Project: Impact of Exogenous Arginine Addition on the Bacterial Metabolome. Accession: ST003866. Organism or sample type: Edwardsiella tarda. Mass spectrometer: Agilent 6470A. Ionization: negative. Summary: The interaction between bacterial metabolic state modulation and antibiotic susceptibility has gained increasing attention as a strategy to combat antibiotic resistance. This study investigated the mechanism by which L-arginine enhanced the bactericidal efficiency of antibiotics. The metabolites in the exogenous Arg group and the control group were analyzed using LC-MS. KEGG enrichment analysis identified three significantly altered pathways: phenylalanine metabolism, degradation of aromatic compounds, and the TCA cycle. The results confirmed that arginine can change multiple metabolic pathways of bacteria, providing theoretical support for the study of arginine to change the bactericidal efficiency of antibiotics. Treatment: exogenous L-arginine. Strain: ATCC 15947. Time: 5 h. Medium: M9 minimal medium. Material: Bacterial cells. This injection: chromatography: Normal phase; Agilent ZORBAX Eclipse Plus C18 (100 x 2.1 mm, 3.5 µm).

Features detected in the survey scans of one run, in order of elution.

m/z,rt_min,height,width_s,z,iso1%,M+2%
600.178,7.43,6.1e5,4,-,-,-
328.763,7.43,5.2e5,4,-,-,-
113.008,7.44,7.0e5,5,3,29,-
465.289,7.44,5.7e5,14,-,-,-
112.980,7.44,4.5e5,5,-,-,-
267.196,7.45,1.1e6,5,-,-,-
368.241,7.45,5.3e5,4,-,-,-
446.905,7.47,2.2e6,106,1,9,-
300.254,7.47,1.6e6,4,1,21,-
304.914,7.49,4.7e5,83,-,-,-
588.898,7.50,2.0e6,106,-,-,-
427.210,7.52,1.6e6,5,1,19,-
311.222,7.53,8.4e5,6,-,-,-
134.864,7.54,7.7e5,70,-,-,-
146.996,7.55,5.6e5,88,-,-,-
337.199,7.56,2.0e6,5,1,19,-
508.267,7.56,1.5e6,6,1,28,-
132.867,7.56,1.1e6,74,-,-,-
405.186,7.56,5.6e5,4,-,-,-
329.176,7.56,5.2e5,5,-,-,-
450.271,7.58,1.8e6,5,1,22,-
284.223,7.58,1.7e6,5,1,19,-
584.284,7.58,6.7e5,5,-,-,-
373.045,7.58,5.3e5,4,-,-,-
642.189,7.59,1.3e6,5,1,24,-
574.201,7.59,1.1e6,5,1,29,-
620.207,7.59,9.2e5,5,1,24,-
710.178,7.59,5.2e5,5,-,-,-
121.058,7.59,5.0e5,5,-,-,-
113.007,7.60,8.1e5,4,-,-,-
496.140,7.61,6.4e5,4,-,-,-
532.190,7.62,2.8e6,4,1,17,-
465.262,7.62,2.1e6,12,1,28,-
600.178,7.62,1.5e6,4,1,21,-
199.169,7.62,1.3e6,4,-,-,-
668.166,7.62,7.3e5,4,-,-,-
463.247,7.62,6.8e5,12,-,-,-
454.174,7.62,6.3e5,4,-,-,-
112.980,7.64,4.9e5,4,-,-,-
508.229,7.65,6.2e5,5,-,-,-
440.241,7.66,3.8e6,5,1,21,-
300.254,7.66,1.6e6,4,1,16,-
368.241,7.66,4.8e5,4,-,-,-
256.191,7.68,2.0e6,4,1,14,-
453.262,7.68,8.0e5,11,1,28,-
324.179,7.68,6.8e5,4,-,-,-
138.018,7.68,4.4e5,95,-,-,-
626.194,7.70,2.8e6,4,1,25,-
694.182,7.70,1.4e6,4,1,22,-
522.156,7.70,1.1e6,4,1,32,-
480.189,7.70,1.1e6,5,1,22,36
105.558,7.70,1.1e6,4,-,-,-
762.169,7.70,6.0e5,5,-,-,-
105.560,7.70,4.5e5,4,-,-,-
315.253,7.71,4.7e5,4,-,-,-
427.209,7.72,2.8e6,5,1,22,-
584.284,7.73,1.8e6,5,1,29,-
368.147,7.73,9.0e5,4,-,-,-
285.207,7.73,5.9e5,5,-,-,-
384.143,7.75,8.2e5,4,-,-,-
165.040,7.78,1.7e6,5,-,-,-
656.885,7.80,1.1e6,104,-,-,-
479.241,7.80,6.8e5,13,-,-,-
337.132,7.80,5.1e5,4,-,-,-
471.236,7.80,4.6e5,5,-,-,-
339.215,7.81,1.4e6,5,1,16,-
301.157,7.81,5.4e5,6,-,-,-
521.213,7.83,1.3e6,5,1,22,-
410.231,7.84,1.7e6,5,1,20,-
112.989,7.84,9.5e5,4,-,-,-
178.962,7.84,8.6e5,97,-,-,-
435.175,7.85,9.9e5,5,-,-,-
199.169,7.86,1.1e6,5,-,-,-
105.559,7.87,3.0e6,3,-,-,-
762.169,7.87,1.3e6,5,1,27,-
155.034,7.87,5.3e5,84,-,-,-
423.262,7.87,4.7e5,3,-,-,-
522.156,7.88,3.0e6,4,1,30,10
694.181,7.88,2.5e6,5,1,27,-
480.189,7.88,2.3e6,4,1,19,29
845.471,7.88,1.8e6,3,1,41,-
867.453,7.88,1.3e6,3,1,43,-
552.189,7.88,1.0e6,4,-,-,-
548.177,7.88,7.5e5,5,-,-,-
620.176,7.88,7.4e5,4,-,-,-
576.163,7.88,7.2e5,5,1,28,-
196.037,7.88,7.1e5,5,-,-,-
830.157,7.88,6.7e5,4,-,-,-
935.440,7.88,6.3e5,3,-,-,-
105.808,7.88,5.7e5,5,-,-,-
574.171,7.88,5.0e5,4,-,-,-
688.168,7.88,4.5e5,6,-,-,-
105.558,7.89,3.2e6,5,-,-,-
670.220,7.89,6.0e5,5,-,-,-
436.245,7.90,7.7e5,5,-,-,-
411.334,7.90,7.4e5,5,1,28,-
602.232,7.91,1.3e6,5,1,27,-
112.963,7.95,8.1e5,5,-,-,-
379.189,7.96,1.3e6,7,1,19,-
276.160,7.96,1.3e6,4,1,17,-
294.953,7.97,7.7e5,100,-,-,-
249.168,7.97,4.4e5,5,-,-,-
158.977,7.98,2.2e6,137,-,-,-
478.257,7.99,5.2e5,5,-,-,-
385.127,8.00,1.0e6,6,1,18,-
453.115,8.00,7.0e5,6,-,-,-
411.215,8.00,5.7e5,5,-,-,-
397.138,8.01,3.1e6,8,1,22,-
435.176,8.02,1.2e6,6,1,21,-
478.218,8.02,6.5e5,4,-,-,-
521.213,8.03,1.9e6,6,1,24,-
589.201,8.03,5.2e5,5,-,-,-
157.010,8.05,4.7e5,71,-,-,-
113.006,8.06,8.1e5,30,-,-,-
654.287,8.09,1.0e6,6,1,37,-
518.249,8.09,9.3e5,6,1,25,-
565.239,8.09,7.4e5,6,1,21,-
436.246,8.10,3.0e6,7,1,22,-
112.986,8.11,3.9e6,10,-,-,-
112.989,8.11,1.0e6,11,-,-,-
297.152,8.12,3.8e6,13,1,19,5
226.965,8.13,1.4e6,101,-,-,-
401.122,8.13,1.3e6,7,1,18,-
469.109,8.13,8.8e5,6,1,18,-
537.097,8.13,5.8e5,5,-,-,-
379.189,8.14,1.6e6,7,1,20,-
556.289,8.15,4.9e5,5,-,-,-
423.215,8.15,4.4e5,7,-,-,-
265.064,8.16,4.5e5,5,-,-,-
597.167,8.17,5.0e5,5,-,-,-
265.164,8.17,4.9e5,2,-,-,-
529.179,8.18,1.0e6,5,1,20,-
481.269,8.18,5.0e5,5,-,-,-
496.268,8.19,7.0e5,5,-,-,-
271.227,8.20,9.9e5,4,1,20,-
415.128,8.20,8.9e5,8,-,-,-
696.197,8.22,3.2e6,8,1,29,-
629.212,8.22,2.1e6,8,-,-,-
622.191,8.22,1.6e6,8,-,-,-
764.185,8.22,1.5e6,8,1,31,-
265.131,8.22,1.0e6,12,-,-,-
690.180,8.22,9.3e5,7,-,-,-
747.412,8.22,6.4e5,3,-,-,-
758.168,8.22,4.6e5,8,-,-,-
224.839,8.23,4.4e5,3,-,-,-
311.201,8.24,1.2e6,5,1,21,-
550.192,8.24,1.0e6,8,-,-,-
495.241,8.24,8.3e5,6,-,-,-
492.437,8.24,6.0e5,6,-,-,-
1076.452,8.24,4.4e5,4,-,-,-
482.204,8.25,3.8e6,7,1,22,35
117.927,8.25,3.3e6,3,1,15,-
1318.721,8.25,1.4e6,3,-,-,-
635.260,8.25,1.1e6,75,-,-,-
123.058,8.25,9.5e5,7,-,-,-
1008.461,8.25,8.4e5,5,-,-,-
347.170,8.25,7.1e5,4,-,-,-
1386.705,8.25,6.8e5,3,-,-,-
106.563,8.25,6.4e5,4,-,-,-
579.182,8.25,5.9e5,6,-,-,-
130.915,8.25,4.8e5,12,-,-,-
106.312,8.26,3.8e6,4,-,-,-
1274.757,8.26,3.5e6,3,1,78,33
425.283,8.26,3.1e6,4,-,-,-
1296.738,8.26,2.3e6,3,1,65,26
106.315,8.26,1.3e6,4,-,-,-
558.213,8.26,8.6e5,5,-,-,-
426.414,8.26,5.3e5,3,-,-,-
251.077,8.26,4.5e5,8,-,-,-
509.222,8.26,1.6e6,5,-,-,-
522.177,8.26,8.6e5,5,-,-,-
224.835,8.26,8.1e5,4,-,-,-
152.995,8.26,6.7e5,5,-,-,-
564.165,8.26,5.3e5,7,-,-,-
130.915,8.26,5.1e5,16,-,-,-
1007.458,8.27,2.0e6,5,-,-,-
196.037,8.27,1.4e6,5,-,-,-
1011.555,8.27,7.5e5,4,-,-,-
818.460,8.27,6.4e5,6,-,-,-
582.278,8.27,6.0e5,3,-,-,-
212.375,8.27,5.9e5,4,-,-,-
1143.433,8.27,5.3e5,5,-,-,-
123.061,8.27,4.9e5,6,-,-,-
933.456,8.27,4.6e5,5,-,-,-
421.855,8.27,4.4e5,5,-,-,-
578.179,8.27,1.4e6,7,-,-,-
1319.722,8.27,1.0e6,3,1,42,-
1075.445,8.27,9.6e5,5,-,-,-
498.283,8.27,6.6e5,4,-,-,-
140.010,8.27,6.5e5,4,-,-,-
100.925,8.27,4.9e5,86,-,-,-
426.659,8.27,4.4e5,5,-,-,-
554.204,8.28,2.2e6,7,1,22,-
106.316,8.28,6.1e5,5,-,-,-
115.942,8.28,5.8e5,21,-,-,-
552.191,8.28,5.5e5,3,-,-,-
636.263,8.28,5.3e5,7,-,-,-
589.307,8.28,4.7e5,4,-,-,-
438.262,8.29,3.2e6,5,1,20,-
492.251,8.29,1.2e6,3,-,-,-
421.657,8.29,7.2e5,5,-,-,-
130.970,8.29,4.4e5,20,-,-,-
311.184,8.30,1.7e6,4,1,17,-
448.245,8.30,1.1e6,11,-,-,-
618.179,8.30,5.7e5,8,-,-,-
900.160,8.30,5.0e5,3,-,-,-
1012.558,8.30,4.8e5,4,-,-,-
512.288,8.30,1.2e6,41,2,52,-
832.172,8.30,6.7e5,8,-,-,-
654.287,8.31,1.9e6,4,1,30,-
504.235,8.31,1.0e6,8,-,-,-
146.575,8.31,4.6e5,4,-,-,-
117.927,8.32,3.3e6,10,-,-,-
544.265,8.32,7.4e5,5,1,29,-
467.240,8.32,5.7e5,6,-,-,-
505.218,8.33,8.6e5,4,-,-,-
543.319,8.33,5.4e5,4,-,-,-
310.931,8.34,2.4e6,8,-,-,-
680.303,8.34,9.9e5,5,1,34,-
416.338,8.34,7.0e5,4,-,-,-
597.167,8.34,6.1e5,5,-,-,-
173.925,8.34,5.4e5,10,-,-,-
114.989,8.34,5.3e5,9,-,-,-
112.963,8.34,5.0e5,8,-,-,-
477.273,8.34,4.8e5,5,-,-,-
225.185,8.35,2.8e6,7,-,-,-
160.976,8.35,1.4e6,8,-,-,-
446.905,8.35,1.2e6,8,-,-,-
529.180,8.35,1.1e6,5,1,28,-
556.289,8.35,1.0e6,5,1,26,-
362.940,8.35,4.9e5,6,-,-,-
378.918,8.36,2.2e6,8,-,-,-
242.943,8.37,4.1e6,8,1,5,-
588.897,8.37,1.5e6,9,-,-,-
226.965,8.37,1.4e6,7,1,14,14
112.989,8.37,8.7e5,6,-,-,-
178.962,8.37,7.9e5,8,-,-,-
271.227,8.37,7.1e5,5,-,-,-
238.931,8.37,6.6e5,8,-,-,-
374.906,8.37,4.6e5,7,-,-,-
158.977,8.38,2.0e6,7,1,13,-
198.931,8.38,1.6e6,9,-,-,-
102.955,8.38,9.8e5,8,-,-,-
306.919,8.38,8.1e5,7,-,-,-
113.007,8.38,6.9e5,7,-,-,-
317.951,8.38,6.5e5,7,1,35,-
294.953,8.38,6.4e5,7,-,-,-
129.974,8.39,1.7e6,9,-,-,-
481.268,8.39,1.4e6,4,-,-,-
480.273,8.39,6.0e5,4,-,-,-
582.305,8.39,5.0e5,5,-,-,-
496.268,8.40,1.7e6,5,1,27,-
607.185,8.40,5.3e5,5,-,-,-
764.185,8.41,1.2e6,4,1,31,-
622.191,8.41,8.6e5,3,-,-,-
507.283,8.41,7.1e5,3,-,-,-
832.171,8.41,5.6e5,3,-,-,-
102.931,8.41,4.3e5,75,-,-,-
696.197,8.42,2.4e6,4,1,32,-
554.204,8.42,1.4e6,5,-,-,-
522.284,8.42,9.9e5,4,-,-,-
554.273,8.42,9.5e5,8,-,-,-
576.185,8.42,5.9e5,2,-,-,-
141.018,8.42,5.5e5,18,-,-,-
115.896,8.42,5.3e5,16,-,-,-
482.204,8.43,3.4e6,4,-,-,-
940.475,8.43,1.2e6,4,-,-,-
1007.458,8.43,1.2e6,4,1,49,-
578.179,8.43,9.3e5,4,1,46,-
484.200,8.43,8.4e5,5,-,-,-
123.058,8.43,8.2e5,4,-,-,-
508.198,8.43,5.8e5,2,-,-,-
654.226,8.43,4.9e5,3,-,-,-
426.859,8.43,1.0e6,2,-,-,-
421.659,8.43,1.0e6,2,-,-,-
118.925,8.43,8.7e5,5,-,-,-
117.924,8.43,4.7e5,85,-,-,-
509.222,8.44,1.5e6,5,-,-,-
424.820,8.44,1.3e6,6,-,-,-
106.316,8.44,8.5e5,4,-,-,-
363.195,8.44,6.7e5,4,-,-,-
939.472,8.45,2.4e6,5,-,-,-
1296.739,8.45,2.3e6,3,1,79,-
426.659,8.45,8.7e5,2,-,-,-
421.855,8.45,8.4e5,2,-,-,-
483.207,8.45,5.7e5,4,-,-,-
818.459,8.45,5.7e5,4,-,-,-
115.943,8.45,4.6e5,15,-,-,-
1318.719,8.45,1.1e6,3,1,73,-
136.890,8.45,7.8e5,5,-,-,-
106.565,8.45,5.9e5,4,-,-,-
106.315,8.46,2.1e6,5,-,-,-
212.375,8.46,1.2e6,3,-,-,-
140.010,8.46,9.4e5,5,-,-,-
106.563,8.46,9.3e5,4,-,-,-
212.627,8.46,6.4e5,3,-,-,-
166.026,8.46,5.6e5,7,-,-,-
522.177,8.46,1.5e6,4,-,-,-
483.254,8.46,1.3e6,5,-,-,-
212.381,8.46,7.1e5,4,-,-,-
1344.734,8.46,5.5e5,5,-,-,-
451.282,8.47,2.7e6,2,-,-,-
134.893,8.47,2.1e6,4,-,-,-
218.885,8.47,5.1e5,3,-,-,-
1322.752,8.47,1.9e6,3,1,70,-
498.282,8.47,1.5e6,4,-,-,-
109.242,8.47,1.2e6,3,-,-,-
118.930,8.47,5.7e5,3,-,-,-
880.495,8.48,2.0e6,4,1,47,-
1353.806,8.48,7.6e5,3,-,-,-
218.879,8.48,7.2e5,4,-,-,-
1326.787,8.49,3.2e6,3,1,75,35
112.819,8.49,1.2e6,5,-,-,-
224.837,8.49,9.8e5,4,-,-,-
449.631,8.49,9.2e5,2,-,-,-
426.873,8.50,3.9e6,2,-,-,-
112.816,8.50,3.8e6,5,-,-,-
214.048,8.50,3.5e6,6,-,-,-
448.413,8.50,1.0e6,4,-,-,-
454.146,8.50,1.0e6,4,-,-,-
113.813,8.50,1.0e6,6,-,-,-
427.885,8.50,9.4e5,2,-,-,-
1348.768,8.50,9.3e5,3,1,85,-
113.067,8.50,5.6e5,5,-,-,-
906.512,8.50,2.1e6,4,1,52,-
965.487,8.50,1.6e6,3,1,38,-
468.271,8.50,1.3e6,4,-,-,-
1352.800,8.50,9.7e5,3,-,-,-
100.171,8.50,8.8e5,3,-,-,-
466.256,8.50,7.9e5,6,-,-,-
524.298,8.50,7.5e5,5,-,-,-
1063.585,8.50,6.8e5,3,-,-,-
535.240,8.51,1.0e6,3,-,-,-
510.245,8.51,9.7e5,5,-,-,-
608.294,8.51,7.4e5,4,-,-,-
239.059,8.51,5.6e5,4,-,-,-
113.810,8.52,2.4e6,5,-,-,-
580.220,8.52,9.4e5,4,-,-,-
991.502,8.52,9.2e5,3,1,50,-
604.196,8.52,7.7e5,3,-,-,-
563.309,8.52,4.6e5,4,-,-,-
450.450,8.53,1.6e6,3,-,-,-
508.220,8.53,1.6e6,5,-,-,-
455.062,8.53,1.5e6,3,-,-,-
458.160,8.53,1.1e6,5,-,-,-
452.350,8.53,9.6e5,4,-,-,-
928.494,8.53,6.6e5,2,-,-,-
114.061,8.53,6.3e5,5,-,-,-
456.259,8.53,6.3e5,4,-,-,-
424.419,8.53,6.0e5,3,-,-,-
421.236,8.53,5.7e5,9,-,-,-
510.218,8.53,5.3e5,4,-,-,-
455.432,8.53,4.7e5,3,-,-,-
113.814,8.53,4.5e5,3,-,-,-
153.079,8.53,4.4e5,4,-,-,-
654.225,8.54,3.9e6,5,1,25,-
722.212,8.54,1.5e6,4,1,28,-
543.320,8.54,8.2e5,4,-,-,-
790.200,8.54,7.4e5,5,-,-,-
269.212,8.54,5.9e5,9,-,-,-
449.043,8.54,5.2e5,8,-,-,-
494.289,8.54,4.7e5,3,-,-,-
129.562,8.54,4.6e5,5,-,-,-
680.302,8.54,1.5e6,4,1,29,-
544.265,8.54,1.1e6,4,1,31,-
591.216,8.54,1.0e6,5,-,-,-
291.007,8.54,4.8e5,18,-,-,-
223.027,8.54,4.5e5,9,-,-,-
582.880,8.55,6.2e5,8,-,-,-
659.203,8.55,5.8e5,3,-,-,-
480.273,8.55,5.7e5,6,-,-,-
271.227,8.56,4.9e5,5,-,-,-
377.161,8.56,4.5e5,5,-,-,-
467.241,8.57,7.6e5,6,1,32,-
656.885,8.57,6.3e5,10,-,-,-
241.217,8.57,5.7e5,5,-,-,-
233.158,8.57,5.4e5,4,-,-,-
144.922,8.58,2.9e6,8,-,-,-
299.258,8.58,9.4e5,8,-,-,-
435.259,8.58,7.8e5,6,-,-,-
102.955,8.58,7.5e5,8,-,-,-
306.919,8.58,6.2e5,7,-,-,-
238.931,8.58,5.4e5,8,-,-,-
496.268,8.58,5.1e5,6,-,-,-
173.925,8.58,4.9e5,8,-,-,-
242.943,8.59,3.8e6,7,1,5,-
452.922,8.59,3.3e6,8,1,11,-
378.918,8.59,1.9e6,8,-,-,-
582.305,8.59,1.1e6,5,1,29,-
446.906,8.59,1.0e6,11,-,-,-
221.946,8.59,8.9e5,8,-,-,-
294.953,8.59,6.5e5,7,-,-,-
566.310,8.59,5.8e5,5,-,-,-
362.941,8.59,4.9e5,8,-,-,-
569.273,8.59,4.4e5,7,-,-,-
158.977,8.60,2.0e6,7,1,14,65
310.931,8.60,2.0e6,7,-,-,-
226.965,8.60,1.6e6,7,1,15,13
198.931,8.60,1.4e6,8,-,-,-
494.254,8.61,4.5e5,5,-,-,-
